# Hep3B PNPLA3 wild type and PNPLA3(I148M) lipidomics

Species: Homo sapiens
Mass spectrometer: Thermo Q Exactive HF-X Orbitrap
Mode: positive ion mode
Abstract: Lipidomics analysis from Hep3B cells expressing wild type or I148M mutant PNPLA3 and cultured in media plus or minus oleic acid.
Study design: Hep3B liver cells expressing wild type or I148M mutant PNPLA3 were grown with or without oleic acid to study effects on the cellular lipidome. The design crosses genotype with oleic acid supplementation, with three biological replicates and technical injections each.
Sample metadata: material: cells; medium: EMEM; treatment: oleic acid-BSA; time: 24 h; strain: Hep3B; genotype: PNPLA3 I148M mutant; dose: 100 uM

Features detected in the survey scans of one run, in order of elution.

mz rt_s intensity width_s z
282.2786 1172 9.7e5 28 -
951.8827 1173 1.6e6 7 -
1451.9884 1173 1.5e6 9 1
984.8014 1173 1.3e6 6 1
1010.8178 1173 6.9e5 5 -
891.6830 1174 5.6e6 7 1
912.8003 1174 2.0e6 5 1
969.8357 1175 2.1e6 17 -
571.4717 1175 2.0e6 6 -
1755.4476 1175 1.8e6 4 -
1729.4308 1175 1.5e6 4 -
496.4205 1175 1.3e6 8 -
1479.0102 1175 1.2e6 6 -
1267.1569 1175 1.1e6 4 1
1025.8305 1175 9.3e5 7 -
246.2424 1175 8.1e5 28 -
1686.4616 1175 6.5e5 5 -
917.6982 1176 6.6e6 6 1
952.7950 1176 6.1e6 7 1
926.7798 1176 5.8e6 4 1
1723.4755 1176 3.4e6 5 1
888.9746 1176 2.5e6 4 -
879.7419 1176 2.4e6 5 1
625.5183 1176 2.1e6 10 -
905.6869 1176 1.6e6 4 -
1250.1360 1176 1.5e6 5 1
864.2829 1176 1.4e6 4 -
1697.4575 1176 1.4e6 5 -
217.6845 1176 7.7e5 5 -
1749.4890 1177 4.4e6 5 1
1775.5054 1177 4.1e6 5 1
597.4871 1177 2.7e6 6 -
1456.0225 1177 2.3e6 11 1
937.7956 1177 2.1e6 7 -
938.8158 1177 2.0e6 5 -
658.5951 1177 1.8e6 26 -
854.7323 1177 1.3e6 5 -
565.5657 1177 6.9e5 12 -
984.8761 1178 6.8e6 172 -
927.7395 1178 6.3e6 7 1
1802.5231 1178 3.6e6 4 1
651.5342 1178 2.4e6 5 -
1801.5186 1178 2.0e6 5 -
944.7166 1178 1.7e6 5 -
719.6486 1178 1.6e6 28 -
1673.4594 1179 6.1e6 4 1
978.8101 1179 2.9e6 4 1
1705.4343 1179 2.5e6 4 -
1647.4447 1179 2.0e6 6 1
1827.5325 1179 1.2e6 7 -
1699.4735 1179 8.4e6 5 1
863.7867 1179 1.6e6 5 -
512.4148 1179 1.1e6 10 -
841.6681 1180 6.7e6 6 1
205.1859 1180 1.8e6 13 -
876.7624 1181 7.6e6 8 1
1628.3920 1181 4.6e6 7 1
1602.3797 1181 4.2e6 6 1
821.6240 1181 2.2e6 5 -
205.1807 1181 2.2e6 13 -
851.7528 1181 2.0e6 12 -
482.4045 1181 1.5e6 19 -
205.4318 1181 1.4e6 12 -
384.3254 1181 1.3e6 26 -
821.8132 1182 4.8e6 5 -
1545.3954 1182 4.5e6 4 1
815.6518 1182 3.7e6 5 1
813.9036 1182 3.2e6 10 -
827.6577 1182 3.0e6 8 1
803.7110 1182 2.9e6 7 -
788.2118 1182 2.1e6 4 -
801.3133 1182 2.0e6 5 -
814.8951 1182 1.9e6 5 -
205.4365 1182 1.5e6 5 -
794.7894 1183 3.5e6 4 -
1577.3689 1183 2.2e6 4 -
1654.4122 1184 5.9e6 6 1
853.7160 1184 4.4e6 14 -
829.7265 1184 2.2e6 12 1
996.8009 1184 2.2e6 4 -
211.6844 1184 2.1e6 14 -
773.6619 1184 2.0e6 4 -
903.7823 1185 6.0e6 10 1
665.5973 1185 4.6e6 34 -
839.5939 1185 4.4e6 5 -
854.0051 1185 4.3e6 6 -
214.3662 1185 3.7e6 15 -
1680.4322 1185 2.8e6 12 -
840.5851 1185 2.6e6 7 -
855.0203 1185 2.2e6 5 -
211.6900 1185 1.8e6 13 -
211.9356 1185 1.4e6 11 -
846.2879 1185 1.3e6 11 -
943.7146 1186 2.8e6 5 -
888.7969 1186 2.5e6 11 1
211.9405 1186 1.4e6 9 -
927.7414 1187 6.9e6 5 -
623.5026 1187 4.3e6 5 -
1682.4379 1187 2.3e6 10 -
901.7250 1187 5.4e6 5 1
1777.5191 1187 5.3e6 5 1
879.7338 1187 3.7e6 11 -
339.2889 1187 2.1e6 6 -
218.1937 1187 1.0e6 9 -
902.7809 1188 5.9e6 15 -
214.3622 1188 4.6e6 5 -
1250.1356 1188 2.5e6 5 1
597.4869 1188 2.4e6 4 -
1732.4566 1188 1.9e6 10 -
960.8016 1188 1.8e6 9 1
218.1885 1188 1.1e6 7 -
1681.4343 1189 3.1e6 11 -
1267.1602 1189 3.0e6 5 1
1706.4455 1189 1.8e6 8 1
313.3207 1190 2.1e6 29 -
946.8401 1190 1.9e6 5 -
526.4310 1190 1.8e6 345 -
1637.4563 1190 1.8e6 5 1
968.8826 1190 1.4e6 7 -
876.7156 1190 1.1e6 3 -
867.6831 1191 5.5e6 14 1
827.6532 1191 1.5e6 4 -
1612.4464 1191 1.2e6 4 -
496.4199 1191 7.9e5 5 -
665.6544 1192 3.9e6 169 -
914.7767 1193 8.0e6 5 1
928.7939 1193 6.3e6 8 1
893.6989 1193 4.6e6 9 1
683.6078 1193 4.6e6 157 -
1730.5176 1193 2.2e6 6 -
855.7420 1193 2.2e6 14 -
880.3528 1193 1.7e6 5 -
704.6282 1193 1.2e6 6 -
834.7077 1193 1.1e6 5 -
600.4667 1193 1.0e6 7 -
1754.5228 1194 5.6e6 6 -
919.7127 1194 3.7e6 5 1
1423.0345 1194 3.2e6 13 1
882.7615 1194 2.6e6 4 -
627.5339 1194 2.1e6 5 -
986.8166 1194 2.0e6 6 -
866.2736 1194 1.4e6 5 -
1756.5278 1194 1.4e6 4 -
699.6027 1195 3.2e6 111 -
954.8115 1195 3.1e6 5 1
888.7611 1195 2.8e6 4 -
384.3253 1195 1.3e6 6 -
419.3148 1195 1.1e6 8 -
1449.0509 1195 5.0e6 15 1
1477.0743 1195 4.6e6 14 -
668.6159 1195 2.4e6 23 -
969.7296 1196 8.4e6 4 1
1004.8261 1196 7.7e6 5 1
931.7737 1196 5.4e6 4 1
949.9172 1196 5.1e6 4 -
990.8451 1196 3.3e6 4 1
237.2025 1196 2.4e6 5 -
237.1954 1196 2.3e6 5 -
237.4466 1196 1.7e6 4 -
540.4461 1196 1.5e6 5 -
717.6131 1196 1.3e6 15 -
1665.4812 1197 2.2e6 15 -
1803.5342 1198 7.9e6 8 1
589.5181 1198 4.7e6 9 1
1791.5368 1198 4.6e6 4 1
905.7556 1198 4.6e6 6 1
214.3622 1198 4.4e6 5 -
978.8122 1198 4.3e6 6 1
914.6415 1198 3.5e6 5 1
931.0367 1198 3.3e6 5 -
1679.4977 1198 2.7e6 5 -
536.4747 1198 2.7e6 8 -
302.7914 1198 1.8e6 13 -
230.6921 1198 1.7e6 4 -
664.4558 1198 1.6e6 15 -
1827.5357 1199 7.4e6 4 1
1777.5212 1199 7.2e6 7 1
561.4869 1199 6.2e6 8 -
1713.4904 1199 4.5e6 5 1
943.7138 1199 3.6e6 9 1
813.6918 1199 3.0e6 7 1
509.4558 1199 2.5e6 4 -
230.6982 1199 1.5e6 3 -
579.5250 1199 1.5e6 5 -
964.9094 1199 1.2e6 10 -
230.9485 1199 1.0e6 3 -
563.5025 1200 8.1e6 6 1
865.7246 1200 5.1e6 11 1
1652.4760 1200 4.9e6 5 1
1689.4873 1200 4.6e6 8 1
623.5023 1200 3.9e6 6 1
1802.5227 1200 3.4e6 4 -
1663.4745 1200 3.0e6 13 1
1625.4566 1200 3.0e6 5 1
1478.0771 1200 2.2e6 13 -
1726.4945 1200 1.2e6 6 -
839.7089 1201 5.9e6 10 1
535.4715 1201 5.8e6 9 -
901.7244 1201 4.8e6 5 1
551.5027 1201 4.8e6 7 1
962.8145 1201 4.7e6 9 1
917.6966 1201 2.5e6 5 -
879.7358 1201 2.1e6 5 -
827.7493 1201 9.5e5 8 -
851.7082 1202 3.6e6 5 -
890.7803 1202 3.1e6 9 1
537.4867 1202 2.8e6 5 -
893.6983 1202 1.6e6 5 -
482.4045 1202 1.5e6 9 -
1474.0548 1202 1.4e6 6 -
916.7934 1203 2.9e6 14 1
702.6503 1203 2.1e6 263 -
881.6996 1203 1.7e6 5 -
1448.0391 1203 1.1e6 4 -
891.7398 1203 3.3e6 5 1
587.5022 1203 2.4e6 6 -
746.6585 1203 1.8e6 9 -
679.5653 1204 2.9e6 5 -
724.6032 1204 1.5e6 5 -
1501.0792 1204 1.3e6 6 -
971.7458 1205 4.8e6 5 1
1006.8410 1205 4.1e6 6 1
916.6352 1205 3.8e6 7 -
684.6110 1205 2.4e6 119 -
934.0913 1205 2.3e6 7 -
942.3049 1205 1.9e6 6 -
959.4425 1205 1.8e6 6 -
719.6483 1205 1.4e6 19 -
907.7231 1205 1.3e6 7 -
989.8321 1205 1.3e6 7 -
512.4148 1205 1.1e6 9 -
945.7300 1206 8.3e6 6 1
966.8425 1206 3.8e6 5 -
1794.5527 1206 2.8e6 12 1
1769.5425 1206 2.1e6 11 -
963.9054 1206 1.8e6 37 -
614.4833 1206 1.7e6 23 -
653.5484 1206 1.4e6 7 -
991.8428 1206 1.4e6 6 -
704.6289 1206 1.2e6 7 -
452.3936 1206 9.2e5 6 -
985.8798 1207 3.0e6 64 -
1836.5309 1207 2.8e6 5 1
917.6253 1207 2.3e6 7 -
907.7738 1208 7.1e6 6 1
919.7145 1208 3.0e6 10 1
1812.5127 1208 2.9e6 5 -
933.7881 1208 2.8e6 7 1
231.1956 1208 2.3e6 5 -
231.2024 1208 2.0e6 5 -
231.4467 1208 1.6e6 6 -
943.2949 1208 1.3e6 5 -
237.9509 1208 1.0e6 5 -
651.5337 1209 6.1e6 5 1
881.7503 1209 5.0e6 18 1
599.5017 1209 4.6e6 4 1
1883.5998 1209 4.0e6 4 1
940.8275 1209 2.2e6 5 -
237.7001 1209 1.4e6 5 -
1026.8475 1210 4.7e6 4 -
906.7147 1210 2.6e6 6 -
904.7947 1212 4.7e6 7 1
1703.5042 1212 3.3e6 4 1
1710.5423 1212 3.2e6 8 -
856.0470 1212 6.1e6 8 -
857.0607 1212 4.2e6 8 -
214.3605 1213 6.6e6 7 -
1634.5201 1213 6.2e6 3 1
212.1882 1213 3.1e6 9 -
841.5838 1214 6.6e6 9 -
868.2584 1214 6.0e6 8 -
883.4150 1214 5.3e6 8 -
218.9431 1214 3.1e6 11 -
218.9484 1214 2.8e6 10 -
215.4055 1214 1.6e6 5 -
875.8656 1215 7.3e6 9 -
842.5765 1215 4.5e6 8 -
218.6920 1215 4.4e6 12 -
857.7579 1215 4.3e6 17 -
218.6981 1215 4.0e6 12 -
829.7039 1215 3.1e6 6 -
212.1938 1215 3.1e6 9 -
1601.4589 1216 7.9e6 5 1
828.7114 1216 3.2e6 8 -
313.3208 1216 1.9e6 25 -
879.7862 1216 1.8e6 9 -
1807.5719 1218 3.7e6 5 1
892.9478 1218 3.5e6 5 -
1685.4595 1218 3.4e6 10 -
1834.5874 1218 2.9e6 6 -
1736.4920 1218 2.2e6 6 -
214.3642 1219 7.7e6 13 -
908.7583 1219 3.3e6 5 -
1737.4967 1220 5.0e6 5 1
827.7089 1220 4.8e6 10 -
967.8823 1220 2.5e6 12 -
1711.4794 1220 5.6e6 12 -
895.7146 1220 4.9e6 14 -
931.8141 1220 4.5e6 14 -
916.8282 1220 3.2e6 5 -
1693.5210 1221 4.8e6 11 1
860.7674 1221 4.0e6 7 1
922.7348 1221 3.5e6 7 -
985.8807 1221 2.8e6 19 -
1770.5591 1221 1.7e6 5 -
942.8407 1221 1.6e6 6 1
956.8240 1222 4.9e6 8 1
745.6559 1222 3.9e6 21 -
1667.5049 1222 3.1e6 5 1
1789.5263 1222 2.7e6 5 -
1762.5088 1222 2.4e6 5 1
614.4831 1222 2.0e6 19 -
729.6557 1222 1.4e6 7 -
1835.5976 1223 6.0e6 4 1
1026.8448 1223 3.7e6 4 -
927.9285 1223 3.4e6 3 -
526.4306 1223 1.9e6 21 -
666.6019 1223 1.7e6 6 -
834.7553 1223 1.6e6 5 -
982.8399 1224 4.9e6 4 -
683.6080 1224 4.6e6 22 -
909.7845 1224 4.3e6 7 -
921.7292 1224 4.0e6 7 -
947.7433 1224 3.3e6 5 -
657.5921 1225 3.1e6 21 -
668.6153 1225 2.7e6 14 -
991.8503 1225 2.1e6 10 -
884.7791 1225 2.0e6 4 -
1790.5284 1225 1.5e6 3 -
759.6715 1225 1.3e6 10 -
225.4468 1225 1.3e6 8 -
1054.8793 1226 8.0e6 5 1
699.6027 1226 2.8e6 21 1
723.6001 1226 2.1e6 18 -
631.5657 1226 1.3e6 7 -
1719.5371 1227 7.8e6 12 1
944.8254 1227 4.6e6 5 1
909.7294 1227 3.2e6 5 -
883.7147 1228 4.0e6 6 1
1739.5106 1228 3.2e6 4 -
1848.6047 1228 2.3e6 5 -
687.6300 1228 2.2e6 20 -
981.7891 1228 1.8e6 5 -
222.1961 1228 1.6e6 4 -
215.9435 1228 1.4e6 5 -
918.8113 1229 6.9e6 6 1
214.3614 1229 3.9e6 14 -
1712.4947 1229 3.1e6 4 1
1821.5851 1229 3.0e6 6 1
617.5499 1229 2.4e6 5 -
302.7935 1229 1.8e6 14 -
215.6981 1229 1.7e6 5 -
845.7577 1229 1.6e6 5 -
215.6923 1229 1.7e6 6 -
1795.5692 1230 4.1e6 5 1
591.5311 1230 4.1e6 8 1
665.6544 1230 3.5e6 22 -
893.8006 1230 2.3e6 5 -
955.7776 1230 2.2e6 4 1
686.6265 1231 8.3e6 23 -
274.2735 1231 2.9e6 22 -
654.5529 1231 2.0e6 9 -
1777.5292 1231 1.6e6 7 -
919.7711 1231 1.3e6 5 -
1886.6237 1232 2.2e6 4 -
1824.6030 1233 6.6e6 11 1
718.6454 1233 2.4e6 20 -
999.7767 1234 6.4e6 6 1
1020.8897 1234 3.9e6 5 1
1849.6144 1234 3.6e6 9 1
969.9542 1234 3.0e6 4 -
987.8653 1234 2.7e6 5 -
244.7072 1234 2.1e6 5 -
746.6595 1234 2.1e6 20 -
1875.6331 1234 1.8e6 5 1
978.2814 1234 1.7e6 5 -
244.9581 1234 1.6e6 5 -
244.9649 1234 1.6e6 5 -
961.8217 1235 6.0e6 5 1
993.8599 1235 2.6e6 7 -
244.7145 1235 2.4e6 5 -
1019.8774 1235 2.1e6 5 -
703.6551 1235 1.5e6 6 -
1008.8555 1236 7.5e6 5 1
935.8042 1236 5.2e6 5 1
238.2033 1236 1.9e6 4 -
666.6585 1236 1.8e6 18 -
944.2974 1236 1.4e6 6 -
658.5094 1236 1.3e6 7 -
952.2876 1236 1.2e6 4 -
973.7619 1237 6.7e6 5 1
1861.6158 1237 5.2e6 8 1
653.5495 1237 5.0e6 5 -
666.6011 1237 2.3e6 10 -
570.4570 1237 2.1e6 7 -
961.4866 1237 1.8e6 4 -
729.6543 1237 1.7e6 5 -
683.6562 1237 1.6e6 8 -
238.2103 1237 1.6e6 4 -
701.5828 1237 1.4e6 8 -
